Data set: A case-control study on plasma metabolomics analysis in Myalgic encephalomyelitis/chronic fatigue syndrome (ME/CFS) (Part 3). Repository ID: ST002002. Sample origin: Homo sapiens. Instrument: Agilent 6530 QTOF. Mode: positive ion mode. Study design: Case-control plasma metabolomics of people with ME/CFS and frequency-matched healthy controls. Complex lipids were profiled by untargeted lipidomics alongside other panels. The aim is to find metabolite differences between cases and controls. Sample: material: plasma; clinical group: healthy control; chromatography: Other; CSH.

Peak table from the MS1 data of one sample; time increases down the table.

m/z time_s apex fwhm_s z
911.466 347 7.4e3 7 -
913.465 347 6.2e3 5 -
381.289 347 3.1e3 2 -
915.468 347 2.4e3 5 -
237.173 347 2.3e3 7 -
255.238 348 4.9e3 2 -
269.247 348 3.0e3 7 -
964.769 348 3.1e3 5 -
720.576 348 2.9e3 4 -
692.615 348 2.6e3 5 1
178.121 349 4.5e3 35 -
411.184 349 2.2e3 5 -
440.215 349 3.8e3 11 -
352.107 349 2.8e3 8 -
368.267 349 2.3e3 5 -
435.317 350 3.5e3 6 -
230.141 350 3.3e3 4 -
162.120 350 2.5e3 3 -
252.226 350 2.4e3 6 -
323.194 350 2.2e3 8 -
616.532 350 6.1e3 5 1
515.412 350 5.5e3 4 1
639.657 350 5.2e3 4 -
538.539 350 4.0e3 6 -
559.456 350 3.6e3 3 -
540.536 350 2.7e3 3 -
537.394 350 2.6e3 5 -
250.988 350 2.6e3 9 -
914.609 351 4.7e3 5 1
846.637 351 2.3e3 4 -
822.634 351 7.9e3 6 1
236.167 351 6.6e3 19 -
566.943 351 3.1e3 47 -
214.091 351 2.5e3 2 -
537.535 352 8.7e3 6 -
638.653 352 7.5e3 5 -
768.573 352 3.1e3 2 -
166.103 352 2.8e3 16 -
937.481 352 4.6e3 7 1
772.633 352 4.2e3 7 -
839.626 352 3.5e3 4 -
799.639 352 2.3e3 5 -
870.666 353 6.3e3 4 1
939.481 353 5.7e3 5 -
777.571 353 5.6e3 5 -
464.375 353 3.5e3 8 -
1625.214 353 2.6e3 3 -
540.531 353 2.1e3 4 -
230.137 353 3.6e3 4 -
816.611 353 3.2e3 5 -
676.583 353 3.0e3 3 -
254.241 353 2.5e3 3 -
1316.422 353 2.2e3 7 -
661.550 354 5.8e3 3 -
592.946 354 2.5e3 13 -
997.435 354 2.2e3 5 -
771.631 354 7.3e3 7 -
300.144 354 5.6e3 4 -
704.616 354 5.1e3 4 -
639.497 354 4.2e3 5 -
272.263 354 3.6e3 12 -
918.571 354 2.5e3 8 -
388.256 354 2.4e3 13 -
548.927 354 2.4e3 21 -
368.423 354 2.4e3 15 -
690.601 354 2.2e3 6 -
824.619 355 4.1e3 10 -
413.270 355 3.7e3 7 -
782.578 355 3.5e3 11 -
205.186 355 2.7e3 5 -
200.077 356 3.0e3 6 -
792.595 357 8.4e3 5 1
791.548 357 5.5e3 6 -
1347.879 357 2.9e3 4 1
136.070 357 2.4e3 5 -
898.613 357 2.2e3 5 1
1236.962 357 4.4e3 4 1
638.619 357 3.2e3 5 -
1236.951 358 5.0e3 4 1
748.031 358 2.1e3 8 -
135.083 358 7.0e3 237 -
300.145 358 5.6e3 6 -
535.915 358 3.3e3 4 -
258.100 358 3.0e3 3 -
818.584 358 2.7e3 2 -
228.105 359 4.5e3 26 -
782.569 359 2.9e3 3 -
151.097 359 2.8e3 8 -
610.587 359 2.6e3 7 -
748.608 359 5.6e3 9 -
1126.039 359 4.8e3 5 1
611.590 359 4.2e3 5 1
390.284 359 3.4e3 8 -
551.927 359 3.2e3 26 -
625.624 360 4.1e3 6 1
566.942 360 3.2e3 11 -
256.820 360 2.5e3 7 -
592.955 360 2.2e3 4 -
283.260 360 4.3e3 10 -
788.602 360 2.2e3 2 -
